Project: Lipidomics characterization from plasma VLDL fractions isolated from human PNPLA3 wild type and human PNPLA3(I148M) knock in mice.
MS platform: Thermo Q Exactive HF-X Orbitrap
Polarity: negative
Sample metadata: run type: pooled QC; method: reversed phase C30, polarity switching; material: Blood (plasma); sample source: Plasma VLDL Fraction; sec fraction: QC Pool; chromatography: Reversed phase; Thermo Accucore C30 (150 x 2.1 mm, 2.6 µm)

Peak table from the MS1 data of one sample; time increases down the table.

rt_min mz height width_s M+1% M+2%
22.77 693.6588 2.4e4 5 - -
22.77 568.8894 2.3e4 14 - -
22.77 549.5256 2.3e4 24 - -
22.77 349.8749 2.1e4 9 - -
22.78 570.5003 2.5e4 20 - -
22.79 227.0050 2.4e4 32 - -
22.79 828.6243 2.3e4 3 - -
22.79 804.8266 2.2e4 6 - -
22.79 271.0134 2.2e4 4 - -
22.80 501.4157 2.5e4 6 - -
22.80 633.4604 2.1e4 3 - -
22.80 338.1975 2.1e4 4 - -
22.80 859.8855 3.0e4 21 - -
22.80 247.1047 2.4e4 8 - -
22.81 207.9894 2.5e4 7 - -
22.81 751.7030 2.4e4 7 - -
22.81 564.8953 2.1e4 6 - -
22.81 240.0590 2.1e4 6 - -
22.83 790.8112 3.2e4 108 - -
22.83 684.6052 2.7e4 14 - -
22.83 427.3793 2.5e4 17 - -
22.83 500.4217 2.4e4 31 - -
22.84 514.4555 2.5e4 22 - -
22.84 447.0642 2.5e4 15 - -
22.84 609.4882 2.3e4 2 - -
22.85 309.1712 3.4e4 101 - -
22.85 881.8362 2.7e4 5 - -
22.85 369.1273 2.1e4 19 - -
22.86 201.9404 3.8e4 229 - -
22.86 668.6106 2.5e4 7 - -
22.86 585.4556 2.3e4 4 - -
22.86 511.4369 2.2e4 36 - -
22.87 798.7464 2.6e4 6 - -
22.87 332.9219 2.3e4 5 - -
22.87 653.6090 2.7e4 7 - -
22.87 503.4307 2.1e4 8 - -
22.88 692.7012 2.4e4 6 - -
22.88 739.6654 2.1e4 6 - -
22.90 212.9788 2.5e4 66 - -
22.90 553.4264 2.2e4 12 - -
22.91 540.5087 3.1e4 24 - -
22.91 292.0902 3.0e4 252 - -
22.91 907.9067 2.6e4 35 - -
22.91 472.3906 2.2e4 13 - -
22.91 500.4214 2.4e4 13 - -
22.91 296.8903 2.2e4 11 - -
22.92 620.5289 2.3e4 5 - -
22.93 299.1490 3.2e4 376 - -
22.94 240.0588 2.8e4 4 - -
22.94 718.6115 2.2e4 11 - -
22.94 731.4961 2.2e4 12 - -
22.95 684.6058 2.6e4 14 - -
22.95 264.9345 2.3e4 22 - -
22.95 568.5405 2.2e4 9 - -
22.95 521.9157 3.0e4 22 - -
22.95 269.2124 2.4e4 10 - -
22.95 201.1128 2.3e4 18 - -
22.95 525.4522 2.2e4 13 - -
22.95 761.6028 2.1e4 6 - -
22.95 767.7498 2.1e4 4 - -
22.96 751.7025 3.0e4 6 - -
22.97 539.5321 2.1e4 4 - -
22.98 711.6332 3.1e4 31 - -
22.98 534.9284 2.5e4 3 - -
22.98 570.8249 2.4e4 20 - -
22.98 590.8320 2.9e4 56 - -
22.98 414.9846 2.5e4 13 - -
22.98 553.5217 2.1e4 5 - -
22.99 545.4611 4.5e4 125 - -
22.99 693.6565 2.9e4 2 - -
22.99 488.9488 2.3e4 29 - -
23.00 214.5355 3.0e4 9 - -
23.00 714.6231 2.7e4 24 - -
23.00 316.9088 2.2e4 3 - -
23.01 280.9752 2.8e4 39 - -
23.01 653.6101 2.6e4 3 - -
23.01 432.9835 2.3e4 5 - -
23.02 348.9628 2.2e4 11 - -
23.02 564.8953 2.2e4 12 - -
23.02 539.4499 2.2e4 2 - -
23.03 639.5959 3.6e4 38 - -
23.03 655.1599 2.8e4 7 - -
23.03 214.5291 2.7e4 9 - -
23.03 215.1285 2.2e4 14 - -
23.04 739.7191 2.7e4 65 - -
23.04 228.9939 2.4e4 11 - -
23.04 671.5660 2.1e4 5 - -
23.05 202.9392 3.8e4 237 - -
23.05 581.4575 3.2e4 148 - -
23.05 539.4864 2.8e4 50 - -
23.05 612.5667 2.6e4 3 - -
23.05 881.8363 2.4e4 18 - -
23.05 706.7174 2.2e4 10 - -
23.05 511.4370 2.2e4 7 - -
23.05 349.8750 2.1e4 15 - -
23.05 236.1053 5.9e4 196 - -
23.05 269.1508 3.1e4 7 - -
23.05 441.4225 2.7e4 37 - -
23.05 313.1748 2.0e4 7 - -
23.06 744.5971 3.8e4 89 - -
